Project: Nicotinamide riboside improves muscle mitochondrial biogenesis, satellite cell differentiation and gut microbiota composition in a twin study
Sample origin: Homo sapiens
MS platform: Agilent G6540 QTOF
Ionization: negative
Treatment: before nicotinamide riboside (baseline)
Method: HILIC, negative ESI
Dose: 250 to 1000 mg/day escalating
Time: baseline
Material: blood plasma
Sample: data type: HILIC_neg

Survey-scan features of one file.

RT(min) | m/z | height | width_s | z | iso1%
9.03 | 1033.989 | 1.1e3 | 65 | - | -
9.04 | 468.994 | 8.8e2 | 3 | - | -
9.04 | 384.994 | 7.7e2 | 6 | - | -
9.05 | 464.997 | 9.1e2 | 13 | - | -
9.05 | 308.999 | 8.4e2 | 5 | - | -
9.05 | 474.995 | 8.0e2 | 25 | - | -
9.05 | 417.004 | 7.9e2 | 6 | - | -
9.07 | 338.993 | 9.0e2 | 10 | - | -
9.07 | 438.998 | 8.1e2 | 13 | - | -
9.07 | 540.992 | 7.8e2 | 10 | - | -
9.08 | 408.992 | 9.2e2 | 12 | - | -
9.09 | 348.994 | 8.0e2 | 18 | - | -
9.11 | 244.986 | 9.4e2 | 13 | - | -
9.11 | 370.997 | 7.8e2 | 18 | - | -
9.11 | 645.002 | 7.7e2 | 20 | - | -
9.12 | 292.988 | 9.2e2 | 7 | - | -
9.13 | 500.996 | 9.0e2 | 32 | - | -
9.13 | 322.993 | 7.7e2 | 11 | - | -
9.14 | 486.996 | 8.8e2 | 6 | - | -
9.14 | 324.991 | 8.6e2 | 10 | - | -
9.15 | 358.995 | 1.0e3 | 32 | - | -
9.15 | 390.998 | 8.8e2 | 28 | - | -
9.15 | 585.000 | 7.6e2 | 10 | - | -
9.16 | 162.983 | 1.2e3 | 6 | - | -
9.16 | 300.994 | 9.3e2 | 6 | - | -
9.17 | 661.001 | 7.9e2 | 9 | - | -
9.18 | 341.001 | 1.0e3 | 31 | - | -
9.18 | 527.003 | 7.9e2 | 3 | - | -
9.19 | 775.005 | 7.8e2 | 12 | - | -
9.20 | 621.001 | 7.8e2 | 14 | - | -
9.21 | 549.005 | 7.6e2 | 5 | - | -
9.22 | 506.991 | 7.8e2 | 9 | - | -
9.22 | 442.993 | 7.6e2 | 20 | - | -
9.24 | 446.998 | 7.7e2 | 28 | - | -
9.25 | 244.986 | 9.4e2 | 6 | - | -
9.25 | 424.990 | 8.5e2 | 18 | - | -
9.27 | 450.991 | 9.9e2 | 21 | - | -
9.28 | 274.994 | 8.6e2 | 6 | - | -
9.29 | 649.001 | 8.1e2 | 7 | - | -
9.30 | 388.999 | 8.8e2 | 12 | - | -
9.31 | 496.998 | 8.8e2 | 36 | - | -
9.31 | 322.998 | 8.3e2 | 6 | - | -
9.31 | 532.998 | 8.2e2 | 27 | - | -
9.32 | 619.003 | 8.0e2 | 26 | - | -
9.33 | 392.991 | 8.5e2 | 6 | - | -
9.33 | 596.999 | 8.0e2 | 34 | - | -
9.35 | 379.000 | 7.9e2 | 5 | - | -
9.36 | 294.986 | 9.4e2 | 32 | - | -
9.37 | 502.999 | 7.6e2 | 2 | - | -
9.41 | 344.992 | 8.0e2 | 8 | - | -
9.41 | 447.001 | 7.9e2 | 4 | - | -
9.41 | 418.994 | 7.9e2 | 55 | - | -
9.41 | 92.007 | 7.6e2 | 6 | - | -
9.42 | 472.992 | 7.8e2 | 18 | - | -
9.42 | 415.003 | 7.7e2 | 7 | - | -
9.45 | 318.986 | 1.0e3 | 54 | - | -
9.45 | 226.996 | 9.7e2 | 6 | - | -
9.45 | 368.994 | 7.7e2 | 8 | - | -
9.46 | 406.993 | 1.1e3 | 13 | - | -
9.47 | 454.994 | 1.1e3 | 5 | - | -
9.47 | 308.998 | 1.1e3 | 29 | - | -
9.47 | 522.997 | 9.0e2 | 26 | - | -
9.48 | 530.993 | 9.2e2 | 13 | - | -
9.48 | 468.993 | 7.8e2 | 22 | - | -
9.50 | 374.991 | 9.9e2 | 26 | - | -
9.51 | 438.999 | 7.8e2 | 17 | - | -
9.52 | 637.004 | 8.2e2 | 37 | - | -
9.52 | 400.991 | 7.8e2 | 12 | - | -
9.53 | 322.999 | 1.0e3 | 6 | - | -
9.53 | 548.998 | 8.1e2 | 71 | - | -
9.53 | 685.013 | 7.7e2 | 7 | - | -
9.53 | 430.994 | 7.7e2 | 15 | - | -
9.55 | 390.996 | 9.9e2 | 9 | - | -
9.55 | 679.001 | 8.0e2 | 11 | - | -
9.55 | 452.994 | 8.0e2 | 37 | - | -
9.55 | 422.994 | 7.8e2 | 10 | - | -
9.55 | 320.994 | 7.7e2 | 10 | - | -
9.57 | 440.996 | 8.5e2 | 60 | - | -
9.57 | 376.987 | 7.9e2 | 6 | - | -
9.58 | 434.997 | 8.9e2 | 28 | - | -
9.58 | 180.974 | 8.0e2 | 32 | - | -
9.59 | 226.994 | 8.2e2 | 7 | - | -
9.60 | 504.995 | 7.6e2 | 15 | - | -
9.61 | 450.990 | 8.2e2 | 5 | - | -
9.62 | 598.992 | 8.1e2 | 10 | - | -
9.62 | 391.001 | 8.1e2 | 7 | - | -
9.62 | 400.995 | 7.7e2 | 9 | - | -
9.63 | 368.993 | 7.8e2 | 7 | - | -
9.63 | 339.000 | 7.7e2 | 6 | - | -
9.65 | 579.000 | 8.2e2 | 13 | - | -
9.65 | 432.999 | 7.6e2 | 4 | - | -
9.66 | 302.989 | 7.8e2 | 12 | - | -
9.67 | 663.003 | 8.3e2 | 7 | - | -
9.68 | 244.989 | 9.7e2 | 16 | - | -
9.68 | 294.983 | 7.9e2 | 7 | - | -
9.69 | 341.004 | 9.5e2 | 7 | - | -
9.70 | 418.988 | 8.0e2 | 11 | - | -
9.71 | 580.999 | 7.9e2 | 10 | - | -
9.71 | 334.993 | 7.8e2 | 6 | - | -
9.72 | 489.000 | 8.1e2 | 9 | - | -
9.72 | 592.995 | 7.8e2 | 37 | - | -
9.73 | 374.992 | 9.8e2 | 41 | - | -
9.73 | 454.999 | 9.1e2 | 21 | - | -
9.73 | 370.995 | 8.2e2 | 6 | - | -
9.73 | 508.992 | 8.1e2 | 5 | - | -
9.73 | 599.002 | 7.9e2 | 9 | - | -
9.73 | 572.998 | 7.8e2 | 45 | - | -
9.74 | 356.998 | 9.5e2 | 4 | - | -
9.74 | 569.003 | 8.0e2 | 9 | - | -
9.75 | 438.997 | 8.2e2 | 8 | - | -
9.75 | 338.998 | 7.9e2 | 8 | - | -
9.75 | 318.982 | 7.7e2 | 7 | - | -
9.76 | 300.991 | 1.0e3 | 9 | - | -
9.77 | 320.996 | 8.1e2 | 13 | - | -
9.78 | 376.989 | 9.5e2 | 19 | - | -
9.78 | 369.001 | 7.8e2 | 8 | - | -
9.79 | 562.990 | 8.1e2 | 9 | - | -
9.79 | 640.996 | 8.0e2 | 14 | - | -
9.79 | 512.995 | 7.7e2 | 12 | - | -
9.80 | 391.000 | 8.3e2 | 20 | - | -
9.80 | 322.995 | 8.2e2 | 4 | - | -
9.81 | 294.985 | 8.5e2 | 2 | - | -
9.81 | 765.009 | 8.1e2 | 18 | - | -
9.82 | 356.990 | 1.0e3 | 6 | - | -
9.82 | 558.999 | 9.0e2 | 19 | - | -
9.83 | 258.998 | 8.7e2 | 6 | - | -
9.83 | 629.003 | 8.2e2 | 18 | - | -
9.83 | 520.994 | 8.1e2 | 23 | - | -
9.84 | 354.986 | 7.6e2 | 3 | - | -
9.85 | 308.997 | 1.1e3 | 20 | - | -
9.85 | 358.996 | 9.7e2 | 21 | - | -
9.85 | 306.996 | 8.4e2 | 13 | - | -
9.87 | 783.006 | 8.7e2 | 28 | - | -
9.87 | 456.993 | 8.4e2 | 39 | - | -
9.87 | 296.996 | 7.9e2 | 9 | - | -
9.87 | 488.997 | 7.7e2 | 2 | - | -
9.88 | 244.986 | 9.5e2 | 7 | - | -
9.88 | 450.991 | 8.3e2 | 7 | - | -
9.89 | 600.999 | 9.1e2 | 20 | - | -
9.89 | 180.988 | 8.9e2 | 18 | - | -
9.90 | 522.999 | 9.1e2 | 8 | - | -
9.90 | 130.992 | 8.3e2 | 4 | - | -
9.91 | 382.999 | 8.4e2 | 15 | - | -
9.92 | 256.989 | 9.3e2 | 2 | - | -
9.92 | 619.003 | 8.1e2 | 12 | - | -
9.93 | 514.999 | 8.7e2 | 30 | - | -
9.93 | 438.996 | 8.5e2 | 11 | - | -
9.93 | 384.995 | 8.4e2 | 23 | - | -
9.94 | 342.987 | 8.2e2 | 11 | - | -
9.94 | 373.001 | 7.9e2 | 15 | - | -
9.95 | 408.993 | 1.0e3 | 37 | - | -
9.95 | 318.986 | 8.8e2 | 19 | - | -
9.95 | 314.990 | 7.8e2 | 30 | - | -
9.96 | 478.995 | 7.9e2 | 12 | - | -
9.96 | 338.991 | 7.7e2 | 4 | - | -
9.96 | 322.992 | 7.6e2 | 25 | - | -
9.97 | 547.002 | 1.0e3 | 10 | - | -
9.97 | 540.991 | 9.3e2 | 6 | - | -
9.97 | 356.995 | 9.3e2 | 12 | - | -
9.99 | 400.993 | 8.6e2 | 20 | - | -
9.99 | 602.995 | 7.9e2 | 6 | - | -
10.03 | 504.999 | 8.8e2 | 9 | - | -
10.04 | 455.000 | 8.7e2 | 30 | - | -
10.04 | 420.993 | 7.9e2 | 12 | - | -
10.05 | 482.994 | 9.7e2 | 12 | - | -
10.06 | 350.989 | 8.7e2 | 5 | - | -
10.06 | 649.002 | 7.6e2 | 42 | - | -
10.07 | 180.990 | 8.6e2 | 10 | - | -
10.07 | 386.994 | 7.9e2 | 9 | - | -
10.09 | 259.002 | 8.2e2 | 6 | - | -
10.09 | 341.001 | 7.8e2 | 12 | - | -
10.09 | 296.997 | 7.6e2 | 33 | - | -
10.10 | 647.003 | 8.0e2 | 8 | - | -
10.11 | 488.997 | 9.3e2 | 14 | - | -
10.11 | 268.986 | 8.9e2 | 8 | - | -
10.11 | 598.994 | 8.8e2 | 15 | - | -
10.11 | 449.002 | 7.7e2 | 28 | - | -
10.12 | 350.989 | 8.4e2 | 11 | - | -
10.12 | 616.993 | 8.2e2 | 7 | - | -
10.14 | 452.991 | 8.7e2 | 4 | - | -
10.14 | 318.989 | 7.9e2 | 7 | - | -
10.14 | 410.993 | 7.9e2 | 17 | - | -
10.15 | 532.999 | 8.3e2 | 20 | - | -
10.15 | 535.001 | 8.0e2 | 4 | - | -
10.16 | 356.996 | 9.1e2 | 9 | - | -
10.18 | 516.993 | 9.5e2 | 10 | - | -
10.18 | 537.003 | 7.8e2 | 12 | - | -
10.18 | 388.995 | 7.8e2 | 11 | - | -
10.20 | 294.986 | 9.6e2 | 20 | - | -
10.20 | 584.998 | 8.2e2 | 28 | - | -
10.21 | 344.985 | 1.1e3 | 13 | - | -
10.21 | 434.995 | 7.8e2 | 26 | - | -
10.22 | 487.004 | 8.9e2 | 6 | - | -
10.22 | 300.992 | 8.3e2 | 14 | - | -
10.22 | 450.992 | 8.3e2 | 10 | - | -
10.22 | 402.997 | 7.9e2 | 6 | - | -
10.23 | 458.991 | 9.2e2 | 23 | - | -
10.24 | 426.985 | 9.3e2 | 5 | - | -
10.24 | 440.996 | 9.1e2 | 26 | - | -
10.24 | 548.994 | 8.6e2 | 12 | - | -
